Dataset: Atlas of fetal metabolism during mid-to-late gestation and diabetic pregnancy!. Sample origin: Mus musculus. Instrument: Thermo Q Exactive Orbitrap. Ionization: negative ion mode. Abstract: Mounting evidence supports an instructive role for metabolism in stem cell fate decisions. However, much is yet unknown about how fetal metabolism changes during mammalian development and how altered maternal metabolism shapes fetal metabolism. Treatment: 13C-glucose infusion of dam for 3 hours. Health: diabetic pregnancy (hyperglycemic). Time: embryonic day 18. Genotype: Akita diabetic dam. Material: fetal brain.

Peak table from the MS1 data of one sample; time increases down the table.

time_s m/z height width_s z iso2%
762 156.0765 3.0e4 27 - -
762 343.0621 2.9e4 34 - -
762 391.1661 2.0e4 17 - -
762 485.0243 1.9e4 24 - -
762 467.1736 1.7e4 17 - -
762 407.0474 1.6e4 30 - -
762 373.0647 1.5e4 20 - -
762 407.1431 1.2e4 17 - -
762 293.0501 1.1e4 27 - -
762 385.1720 1.1e4 17 - -
762 331.0090 1.1e4 20 - -
762 215.0806 1.1e4 20 - -
762 222.0836 1.0e4 21 - -
765 235.0779 1.3e5 30 - -
765 182.9371 1.1e5 37 - -
765 293.0625 8.2e4 30 - -
765 213.0832 7.4e4 33 - -
765 279.0679 7.4e4 33 - -
765 301.0498 6.6e4 30 - -
765 253.0759 5.5e4 27 - -
765 295.0326 4.6e4 33 - -
765 315.0440 3.3e4 30 - -
765 319.0478 2.7e4 27 - -
765 335.0252 2.3e4 30 - -
765 251.0934 2.0e4 30 - -
765 369.1845 1.9e4 20 - -
765 251.0519 1.8e4 24 - -
765 295.0416 1.7e4 30 - -
765 173.0968 1.7e4 13 - -
765 317.0233 1.4e4 24 - -
765 315.0318 1.3e4 27 - -
765 475.1614 1.3e4 17 - -
765 329.0706 1.2e4 24 - -
765 451.0420 1.2e4 13 - -
765 337.0264 1.2e4 24 - -
765 400.9957 1.0e4 27 - -
768 182.9561 9.8e4 83 - -
768 182.9408 1.7e4 52 - -
768 155.9455 1.4e4 164 - -
768 94.9760 1.2e4 70 - -
768 240.8698 1.1e4 59 - -
768 196.9088 1.1e4 24 - -
768 341.0422 1.1e4 24 - -
772 232.9237 1.3e5 140 - -
772 173.9562 1.2e5 147 1 -
772 182.8979 9.4e4 27 - -
772 184.8933 3.1e4 85 - -
772 124.0059 3.0e4 118 - -
772 233.9233 2.2e4 87 - -
779 154.9459 1.4e5 167 - -
779 174.9535 7.4e4 147 - -
782 174.9457 4.3e4 142 - -
782 178.9020 1.7e4 229 - -
782 292.8907 1.2e4 109 - -
782 234.9204 1.2e4 137 - -
782 527.9555 1.0e4 63 - -
785 206.0456 8.0e4 220 - -
785 209.1007 4.9e4 24 - -
785 276.9314 4.0e4 135 - -
785 112.9359 2.4e4 24 - -
785 317.8729 2.0e4 21 - -
785 257.9238 1.5e4 128 - -
785 297.9163 1.4e4 161 - -
785 180.9509 1.4e4 206 - -
785 307.0789 1.3e4 48 - -
785 237.0906 1.2e4 212 - -
785 194.9450 1.2e4 56 - -
785 240.8889 1.1e4 94 - -
789 198.9531 6.8e4 277 - -
789 158.9426 5.8e4 223 - -
789 182.9297 5.2e4 24 - -
789 258.9202 4.7e4 170 - -
789 152.9256 2.6e4 171 - -
789 310.9013 2.4e4 133 - -
789 320.8953 2.1e4 123 - -
789 174.9168 1.4e4 192 - -
789 358.8794 1.3e4 127 - -
789 275.9344 1.2e4 139 - -
789 249.0936 1.2e4 21 - -
792 449.1035 8.4e4 18 1 -
792 286.0124 1.7e4 154 - -
792 224.0482 1.6e4 14 - -
792 156.9536 1.4e4 206 - -
792 94.9822 1.2e4 69 - -
796 118.9501 5.1e4 202 - -
796 220.9352 3.7e4 188 - -
796 258.8909 2.0e4 196 - -
796 197.9566 1.7e4 262 - -
796 471.0854 1.4e4 14 - -
796 216.9275 1.2e4 70 - -
796 219.9389 1.1e4 144 - -
799 182.8979 8.7e4 21 - -
799 148.9604 3.3e4 178 - -
799 136.9482 3.0e4 178 - -
799 132.9829 2.2e4 175 - -
803 298.9127 4.3e4 171 - -
803 194.9389 3.3e4 189 - -
803 268.0705 2.9e4 171 - -
803 94.9699 1.5e4 35 - -
803 266.0099 1.1e4 192 - -
